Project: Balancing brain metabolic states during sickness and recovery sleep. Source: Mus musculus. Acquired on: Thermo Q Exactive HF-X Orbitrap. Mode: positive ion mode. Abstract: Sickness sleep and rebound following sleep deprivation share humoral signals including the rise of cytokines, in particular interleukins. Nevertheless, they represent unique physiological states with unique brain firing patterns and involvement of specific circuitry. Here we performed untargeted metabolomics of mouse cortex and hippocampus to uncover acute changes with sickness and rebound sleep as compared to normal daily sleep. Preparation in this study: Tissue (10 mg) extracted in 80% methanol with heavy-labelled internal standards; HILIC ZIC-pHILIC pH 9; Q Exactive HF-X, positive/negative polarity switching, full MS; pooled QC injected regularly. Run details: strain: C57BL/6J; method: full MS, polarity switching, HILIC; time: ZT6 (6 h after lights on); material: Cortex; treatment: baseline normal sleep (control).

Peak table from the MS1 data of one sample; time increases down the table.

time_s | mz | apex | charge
240 | 139.1117 | 3.5e5 | -
241 | 110.0712 | 8.1e5 | -
241 | 103.0865 | 7.7e5 | -
243 | 67.0247 | 5.5e6 | -
243 | 119.0352 | 1.1e6 | -
243 | 268.1200 | 8.2e5 | -
243 | 268.0908 | 7.9e5 | -
243 | 268.1274 | 6.9e5 | -
243 | 276.1954 | 4.5e5 | -
244 | 268.0953 | 5.4e6 | -
244 | 268.0665 | 2.2e6 | 1
244 | 480.1951 | 1.3e6 | 1
244 | 136.0586 | 1.1e6 | -
244 | 212.0890 | 5.7e5 | -
245 | 67.0253 | 4.4e6 | -
245 | 272.0962 | 7.0e5 | 2
245 | 67.2755 | 6.0e5 | -
245 | 332.3306 | 5.2e5 | -
245 | 214.0990 | 5.2e5 | -
245 | 67.2761 | 5.1e5 | -
245 | 266.8323 | 4.6e5 | -
245 | 269.3844 | 4.5e5 | -
245 | 111.0804 | 3.5e5 | -
245 | 383.2170 | 2.8e5 | -
246 | 67.0247 | 5.7e6 | -
246 | 294.1001 | 1.4e6 | 1
246 | 67.2754 | 5.9e5 | -
246 | 461.1805 | 5.5e5 | -
246 | 543.1860 | 5.4e5 | -
246 | 290.0858 | 2.8e5 | -
246 | 312.1106 | 2.8e5 | -
246 | 450.0545 | 2.8e5 | -
247 | 137.0588 | 1.8e6 | 1
247 | 390.0877 | 1.4e6 | -
247 | 372.0772 | 9.5e5 | -
247 | 481.1871 | 4.1e5 | -
248 | 119.0352 | 1.3e6 | -
248 | 268.1169 | 9.8e5 | -
248 | 268.1295 | 6.4e5 | -
249 | 172.2059 | 7.3e5 | -
249 | 212.1195 | 3.9e5 | -
249 | 136.0656 | 3.8e5 | -
249 | 293.1038 | 3.5e5 | -
249 | 282.0732 | 2.8e5 | -
249 | 136.0669 | 2.7e5 | -
249 | 181.1221 | 2.4e5 | -
250 | 268.1224 | 5.4e5 | -
250 | 371.0809 | 3.5e5 | -
250 | 186.1488 | 2.7e5 | -
250 | 123.0665 | 2.5e5 | -
252 | 268.1405 | 1.6e6 | -
252 | 136.0586 | 7.4e5 | -
252 | 136.0496 | 5.8e5 | -
252 | 136.0751 | 5.2e5 | -
253 | 85.0760 | 2.4e6 | -
253 | 212.0897 | 5.2e5 | -
253 | 212.0699 | 3.4e5 | -
253 | 389.0914 | 3.0e5 | -
255 | 199.1691 | 6.7e5 | -
256 | 289.2481 | 2.7e5 | -
258 | 114.0756 | 2.9e5 | -
258 | 212.0712 | 2.6e5 | -
259 | 258.1697 | 5.5e6 | 1
259 | 98.0712 | 1.5e6 | -
259 | 99.0552 | 9.3e5 | -
259 | 276.1801 | 4.7e5 | -
259 | 318.1025 | 4.4e5 | -
261 | 135.1015 | 3.2e6 | -
261 | 83.0603 | 3.1e6 | -
261 | 154.1073 | 2.9e6 | -
261 | 110.0712 | 1.7e6 | -
261 | 84.0556 | 1.2e6 | -
261 | 112.0868 | 1.2e6 | -
261 | 97.0760 | 8.9e5 | -
261 | 107.0702 | 8.6e5 | -
261 | 76.0392 | 8.2e5 | -
261 | 140.0817 | 8.0e5 | -
261 | 122.0712 | 6.7e5 | -
261 | 87.0553 | 4.8e5 | -
261 | 101.0345 | 4.8e5 | -
261 | 136.0868 | 4.1e5 | -
261 | 114.0567 | 3.3e5 | -
261 | 102.0661 | 3.3e5 | -
261 | 114.0694 | 3.1e5 | -
262 | 71.0491 | 7.8e5 | -
263 | 317.0992 | 4.6e6 | -
263 | 83.0491 | 1.7e6 | -
263 | 412.1627 | 6.7e5 | -
263 | 199.0365 | 6.5e5 | -
263 | 647.4578 | 3.7e5 | -
264 | 191.0854 | 3.8e5 | -
264 | 115.0631 | 3.7e5 | -
264 | 213.0946 | 3.2e5 | -
264 | 331.2221 | 2.9e5 | -
266 | 210.1143 | 3.2e5 | -
267 | 138.0841 | 3.0e6 | -
267 | 152.1281 | 1.8e6 | -
268 | 125.0709 | 5.1e6 | -
268 | 171.1127 | 4.7e6 | -
268 | 112.0869 | 3.6e6 | -
268 | 101.0709 | 2.6e6 | -
268 | 140.0818 | 2.5e6 | -
268 | 110.0712 | 2.5e6 | -
268 | 122.0712 | 2.3e6 | -
268 | 97.0760 | 2.0e6 | -
268 | 113.0709 | 1.7e6 | -
268 | 179.0927 | 1.3e6 | -
268 | 84.0556 | 1.0e6 | -
268 | 151.0972 | 9.5e5 | -
268 | 126.0661 | 9.3e5 | -
268 | 138.0661 | 8.5e5 | -
268 | 125.0822 | 8.1e5 | -
268 | 95.0604 | 7.8e5 | -
268 | 127.0865 | 6.9e5 | -
268 | 115.0865 | 6.4e5 | -
268 | 85.0760 | 6.0e5 | -
268 | 217.1189 | 5.8e5 | -
268 | 167.0918 | 5.7e5 | -
268 | 111.0553 | 5.7e5 | -
268 | 376.2324 | 5.3e5 | -
268 | 109.0760 | 5.2e5 | -
268 | 206.1025 | 4.9e5 | -
268 | 117.0658 | 4.6e5 | -
268 | 148.0869 | 3.9e5 | -
268 | 209.1033 | 3.8e5 | -
268 | 130.0974 | 3.8e5 | -
268 | 137.0763 | 3.8e5 | -
268 | 184.1081 | 3.1e5 | -
268 | 143.0814 | 2.8e5 | -
270 | 254.1402 | 3.0e6 | -
270 | 237.1137 | 1.9e6 | 1
270 | 137.0933 | 5.3e5 | -
270 | 236.1173 | 4.7e5 | -
270 | 259.0956 | 2.6e5 | -
271 | 253.1439 | 6.1e5 | -
271 | 73.0760 | 5.7e5 | -
271 | 201.0928 | 2.5e5 | -
272 | 160.0967 | 2.6e6 | -
274 | 137.0775 | 1.0e6 | -
274 | 137.0774 | 9.7e5 | -
274 | 447.1805 | 3.0e5 | -
274 | 156.1116 | 2.9e5 | -
274 | 129.1044 | 2.7e5 | -
275 | 135.1015 | 3.2e6 | -
275 | 154.1106 | 4.0e5 | -
276 | 159.0627 | 2.5e6 | -
276 | 80.0494 | 1.4e6 | 1
276 | 319.0955 | 5.6e5 | -
276 | 161.0920 | 2.6e5 | -
278 | 280.1434 | 5.2e6 | -
278 | 384.2028 | 3.4e6 | -
278 | 303.1216 | 2.8e6 | 1
278 | 423.1821 | 2.0e6 | 1
278 | 383.2065 | 8.1e5 | -
278 | 424.2023 | 7.5e5 | -
278 | 241.2033 | 7.4e5 | 2
278 | 158.1175 | 7.3e5 | -
278 | 262.1329 | 6.6e5 | -
278 | 302.1253 | 6.0e5 | -
278 | 187.1076 | 4.0e5 | -
278 | 271.0920 | 2.8e5 | -
279 | 154.0915 | 3.8e5 | -
279 | 445.1642 | 3.4e5 | -
279 | 101.0513 | 2.8e5 | -
280 | 160.0967 | 4.0e6 | 1
280 | 263.1293 | 2.6e6 | 1
280 | 228.2320 | 1.9e6 | 1
280 | 102.0630 | 1.7e6 | 1
280 | 89.0596 | 1.0e6 | -
281 | 82.0651 | 9.7e5 | -
281 | 166.0722 | 7.4e5 | -
281 | 105.0739 | 5.3e5 | -
281 | 215.1083 | 4.2e5 | -
281 | 180.1593 | 3.7e5 | -
281 | 527.2658 | 2.8e5 | -
281 | 186.0931 | 2.8e5 | -
282 | 255.1434 | 1.5e6 | 1
282 | 425.1987 | 1.4e6 | 1
282 | 297.1699 | 1.3e6 | -
282 | 112.0756 | 9.1e5 | -
282 | 266.1230 | 4.6e5 | -
282 | 385.2061 | 4.5e5 | -
282 | 442.2253 | 3.3e5 | -
283 | 456.2455 | 2.7e5 | -
284 | 137.0940 | 1.2e6 | -
284 | 281.1468 | 4.4e5 | -
284 | 136.0637 | 3.3e5 | -
284 | 125.0362 | 2.8e5 | -
285 | 135.1015 | 3.2e6 | -
285 | 83.0602 | 3.0e6 | -
285 | 98.0712 | 1.9e6 | -
285 | 103.0865 | 1.6e6 | -
285 | 110.0712 | 1.4e6 | -
285 | 112.0868 | 1.2e6 | -
285 | 99.0552 | 1.2e6 | -
285 | 258.0807 | 1.1e6 | -
285 | 119.0811 | 1.0e6 | -
285 | 97.0760 | 7.8e5 | -
285 | 140.0817 | 7.3e5 | -
285 | 245.1188 | 7.0e5 | -
285 | 528.2619 | 4.1e5 | -
285 | 136.0870 | 3.4e5 | -
285 | 127.0865 | 2.8e5 | -
285 | 115.0501 | 2.5e5 | -
286 | 171.1127 | 5.1e6 | -
286 | 84.0556 | 7.7e5 | -
286 | 304.2993 | 4.7e5 | -
286 | 402.1398 | 3.2e5 | -
288 | 137.0929 | 4.8e5 | -
288 | 229.1544 | 3.7e5 | -
288 | 257.0843 | 3.1e5 | -
289 | 194.0844 | 3.4e6 | -
289 | 197.1131 | 2.8e6 | 1
289 | 218.1385 | 2.6e6 | 1
289 | 182.1604 | 1.4e6 | -
290 | 267.0583 | 4.2e5 | -
291 | 197.1131 | 5.2e6 | 1
291 | 113.0345 | 4.2e6 | 1
291 | 245.0765 | 1.4e6 | 1
291 | 191.1025 | 3.4e5 | -
291 | 205.0989 | 2.4e5 | -
292 | 129.1045 | 1.6e6 | -
292 | 212.0900 | 2.7e5 | -
293 | 130.0862 | 8.1e5 | -
297 | 175.1099 | 3.3e5 | -
299 | 102.0661 | 4.1e6 | 1
299 | 121.0741 | 6.5e5 | -
299 | 123.0762 | 2.7e5 | -
299 | 122.0711 | 2.6e5 | -
300 | 135.1015 | 3.0e6 | -
300 | 120.0808 | 2.6e6 | -
300 | 121.0745 | 4.8e5 | -
300 | 121.0753 | 3.7e5 | -
301 | 122.0689 | 1.1e6 | -
301 | 121.0609 | 5.7e5 | -
303 | 132.1018 | 1.4e6 | -
303 | 273.0838 | 3.7e5 | -
305 | 175.1100 | 2.1e6 | -
306 | 240.1088 | 1.7e6 | -
306 | 159.0277 | 3.8e5 | -
307 | 197.0780 | 4.2e5 | -
307 | 303.1276 | 2.4e5 | -
309 | 176.1085 | 4.4e5 | -
309 | 166.0685 | 2.8e5 | -
310 | 132.1018 | 1.7e6 | -
310 | 138.0427 | 6.7e5 | -
310 | 311.1482 | 2.7e5 | -
310 | 176.1073 | 2.5e5 | -
311 | 312.1515 | 3.9e6 | 1
311 | 302.1243 | 1.6e6 | -
311 | 85.0760 | 7.8e5 | -
313 | 167.0895 | 3.8e6 | 1
313 | 107.0491 | 3.4e5 | -
313 | 131.0490 | 2.9e5 | -
314 | 98.0712 | 1.8e6 | -
314 | 112.0869 | 8.4e5 | -
314 | 140.0817 | 7.8e5 | -
314 | 110.0712 | 6.3e5 | -
314 | 118.0650 | 5.4e5 | -
314 | 73.0760 | 5.2e5 | -
314 | 139.0977 | 3.6e5 | -
314 | 97.0760 | 3.5e5 | -
314 | 144.0808 | 3.3e5 | -
314 | 87.0553 | 3.2e5 | -
314 | 136.0869 | 2.9e5 | -
314 | 152.0818 | 2.9e5 | -
314 | 129.0929 | 2.5e5 | -
314 | 156.0767 | 2.5e5 | -
315 | 111.0810 | 3.6e6 | -
315 | 103.0542 | 1.6e6 | 1
315 | 330.0592 | 8.8e5 | -
315 | 140.0793 | 8.6e5 | -
315 | 176.1098 | 7.3e5 | -
315 | 176.1091 | 6.6e5 | -
315 | 176.1317 | 6.5e5 | -
315 | 414.2446 | 3.1e5 | -
315 | 174.1068 | 2.6e5 | -
316 | 128.1013 | 2.6e6 | -
316 | 176.1170 | 7.7e5 | 1
316 | 114.0726 | 6.6e5 | -
316 | 158.0898 | 5.2e5 | -
316 | 116.1069 | 2.4e5 | -
317 | 171.1127 | 5.4e6 | -
317 | 176.1179 | 1.0e6 | 1
317 | 152.1075 | 6.4e5 | -
317 | 126.0774 | 5.1e5 | -
317 | 166.0903 | 3.6e5 | -
317 | 387.2007 | 3.6e5 | -
317 | 274.0917 | 2.8e5 | -
318 | 194.0845 | 5.5e6 | -
318 | 204.1229 | 2.1e6 | -
318 | 176.0945 | 6.6e5 | -
318 | 176.1193 | 3.8e5 | -
318 | 412.2024 | 3.6e5 | -
319 | 85.0760 | 3.5e6 | -
319 | 135.1015 | 3.2e6 | -
319 | 83.0603 | 2.0e6 | -
319 | 98.0712 | 9.8e5 | -
319 | 110.0712 | 6.9e5 | -
319 | 84.0556 | 6.4e5 | -
319 | 212.1190 | 3.7e5 | -
320 | 119.0702 | 3.0e5 | -
322 | 488.3939 | 9.7e5 | -
323 | 189.0869 | 2.8e6 | -
323 | 219.0974 | 2.5e6 | -
323 | 212.0888 | 5.4e5 | -
324 | 204.1229 | 4.9e6 | -
325 | 169.0842 | 3.8e5 | -
325 | 545.4599 | 3.5e5 | -
326 | 125.0709 | 4.6e6 | -
326 | 130.0498 | 2.9e6 | -
326 | 144.1019 | 7.3e5 | -
326 | 714.4677 | 4.4e5 | -
326 | 212.0712 | 4.0e5 | -
327 | 219.0862 | 2.9e6 | 1
328 | 112.0869 | 5.4e5 | -
330 | 239.1388 | 5.3e6 | -
330 | 254.1231 | 6.7e5 | -
330 | 129.1102 | 5.8e5 | -
331 | 212.0695 | 4.2e5 | -
333 | 124.0969 | 1.8e6 | -
333 | 237.0966 | 1.6e6 | 1
334 | 130.0498 | 2.8e6 | -
334 | 122.0811 | 1.8e6 | -
335 | 212.1195 | 4.3e5 | -
336 | 190.0902 | 3.7e5 | -
336 | 259.0785 | 3.5e5 | -
336 | 340.1597 | 2.7e5 | -
337 | 98.0712 | 2.3e6 | -
337 | 112.0869 | 9.9e5 | -
337 | 140.0818 | 9.2e5 | -
337 | 84.0556 | 7.8e5 | -
337 | 73.0760 | 6.7e5 | -
337 | 110.0712 | 6.2e5 | -
337 | 113.0709 | 6.2e5 | -
337 | 122.0712 | 5.0e5 | -
337 | 97.0760 | 4.6e5 | -
337 | 126.0662 | 4.4e5 | -
337 | 152.0818 | 3.6e5 | -
337 | 138.0661 | 3.2e5 | -
337 | 129.0658 | 3.2e5 | -
337 | 150.0661 | 2.6e5 | -
340 | 189.0869 | 5.0e6 | -
340 | 241.1544 | 2.0e6 | -
340 | 280.1387 | 5.0e5 | -
340 | 172.0603 | 4.0e5 | -
340 | 489.3973 | 3.0e5 | -
340 | 292.1498 | 2.7e5 | -
341 | 212.0982 | 1.3e6 | -
341 | 172.0967 | 3.9e5 | -
342 | 112.0505 | 1.3e6 | -
343 | 205.1263 | 2.9e6 | -
343 | 194.0482 | 2.9e5 | -
344 | 85.0760 | 3.1e5 | -
345 | 228.0976 | 3.3e5 | -
347 | 184.0637 | 2.9e5 | -
348 | 381.0704 | 3.3e5 | -
348 | 158.0811 | 3.0e5 | -
348 | 339.3446 | 3.0e5 | -
350 | 239.1388 | 4.8e6 | -
350 | 135.1015 | 3.0e6 | -
350 | 122.0811 | 2.2e6 | -
350 | 148.0604 | 1.0e6 | -
350 | 165.0869 | 2.7e5 | -
351 | 262.1646 | 2.1e6 | 1
352 | 322.1062 | 4.3e5 | -
353 | 92.1102 | 5.3e6 | -
353 | 119.0852 | 2.6e5 | -
354 | 98.0713 | 5.5e6 | -
354 | 140.0818 | 3.0e6 | -
354 | 101.0709 | 2.4e6 | -
354 | 112.0869 | 2.3e6 | -
354 | 84.0556 | 2.1e6 | -
354 | 122.0713 | 1.8e6 | -
354 | 110.0712 | 1.7e6 | -
354 | 113.0709 | 1.6e6 | -
354 | 97.0760 | 1.3e6 | -
354 | 126.0661 | 1.2e6 | -
354 | 151.0973 | 1.2e6 | -
354 | 138.0662 | 1.0e6 | -
354 | 99.0552 | 8.9e5 | -
354 | 95.0604 | 8.5e5 | -
354 | 123.0552 | 8.4e5 | -
354 | 125.0822 | 7.2e5 | -
354 | 202.1083 | 6.8e5 | -
354 | 102.0662 | 6.5e5 | -
354 | 164.0926 | 6.3e5 | -
354 | 188.0926 | 5.8e5 | -
354 | 209.1033 | 5.8e5 | -
354 | 87.0553 | 5.3e5 | -
354 | 176.0925 | 5.3e5 | -
354 | 111.0552 | 5.2e5 | -
354 | 127.0866 | 4.8e5 | -
354 | 89.0709 | 4.0e5 | -
354 | 143.0815 | 3.5e5 | -
354 | 216.1235 | 2.8e5 | -
354 | 100.0392 | 2.7e5 | -
354 | 212.1129 | 2.5e5 | -
356 | 139.1155 | 3.1e5 | -
356 | 132.0985 | 3.1e5 | -
